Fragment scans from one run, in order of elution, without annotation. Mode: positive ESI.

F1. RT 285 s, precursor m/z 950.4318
329.1581 / 16
335.1777 / 30
509.1811 / 19
565.2485 / 90
621.3082 / 525
638.3336 / 205
640.2833 / 23
643.2842 / 43
774.3460 / 16
950.4328 / 999

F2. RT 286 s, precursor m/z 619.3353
265.0941 / 295
281.0906 / 608
337.1578 / 999
431.1440 / 627
456.3423 / 581
565.2390 / 431
601.4236 / 445

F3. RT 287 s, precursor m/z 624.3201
223.0508 / 22
224.0564 / 22
455.1279 / 37
456.1305 / 40
510.1900 / 22
511.1928 / 106
512.1943 / 166
567.2549 / 45
568.2564 / 134
624.3192 / 999

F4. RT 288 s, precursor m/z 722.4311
60.0840 / 7
100.1134 / 11
101.1112 / 8
102.1291 / 349
509.1879 / 10
565.2482 / 8
621.3090 / 133
623.3154 / 8
720.1175 / 8
722.4280 / 999

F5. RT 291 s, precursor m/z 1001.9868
133.0856 / 21
177.1115 / 16
309.2784 / 243
310.2841 / 16
643.2958 / 19
990.6381 / 25
996.3141 / 155
996.6459 / 73
998.7872 / 12
1001.9901 / 999

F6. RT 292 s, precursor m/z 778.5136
133.0865 / 86
177.1120 / 66
309.2799 / 701
310.2827 / 129
507.2652 / 55
770.0038 / 52
774.0058 / 229
774.2529 / 145
774.5060 / 132
778.5140 / 999

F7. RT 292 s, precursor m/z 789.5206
177.1117 / 85
309.2805 / 698
310.2826 / 218
702.4986 / 82
772.5294 / 79
781.2617 / 75
785.0158 / 228
785.2688 / 228
785.5159 / 136
789.5240 / 999

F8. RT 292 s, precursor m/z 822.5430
177.1059 / 15
184.0739 / 138
309.2805 / 71
432.2475 / 22
476.2917 / 15
804.5562 / 390
818.0300 / 23
818.2843 / 20
818.5351 / 43
822.5546 / 999

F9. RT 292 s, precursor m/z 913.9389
133.0836 / 50
177.1097 / 32
307.2637 / 40
309.2801 / 310
902.5843 / 42
902.9299 / 110
908.2568 / 206
908.6023 / 47
909.5902 / 42
913.9403 / 999

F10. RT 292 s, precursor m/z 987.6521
133.0869 / 38
309.2779 / 231
310.2821 / 71
652.5002 / 30
679.4838 / 24
976.2823 / 19
976.6352 / 21
981.9700 / 148
982.3121 / 72
987.6473 / 999

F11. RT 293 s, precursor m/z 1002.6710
133.0834 / 19
309.2810 / 225
310.2793 / 52
507.2798 / 21
996.6348 / 37
996.9843 / 173
997.3191 / 36
997.3459 / 23
999.4605 / 36
1002.6595 / 999

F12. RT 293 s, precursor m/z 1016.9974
133.0858 / 21
177.1119 / 21
309.2792 / 219
310.2811 / 40
353.3031 / 17
652.4933 / 22
1005.6481 / 33
1011.3203 / 129
1011.6599 / 82
1017.0010 / 999

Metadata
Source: Rattus norvegicus
Study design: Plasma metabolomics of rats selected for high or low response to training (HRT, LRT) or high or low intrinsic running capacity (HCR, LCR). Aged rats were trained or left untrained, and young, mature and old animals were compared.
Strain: low capacity runner (LCR)
Material: plasma
Time: 4 week of age
Sex: Male
Method: RP LC-QTOF
Treatment: untrained control
Study: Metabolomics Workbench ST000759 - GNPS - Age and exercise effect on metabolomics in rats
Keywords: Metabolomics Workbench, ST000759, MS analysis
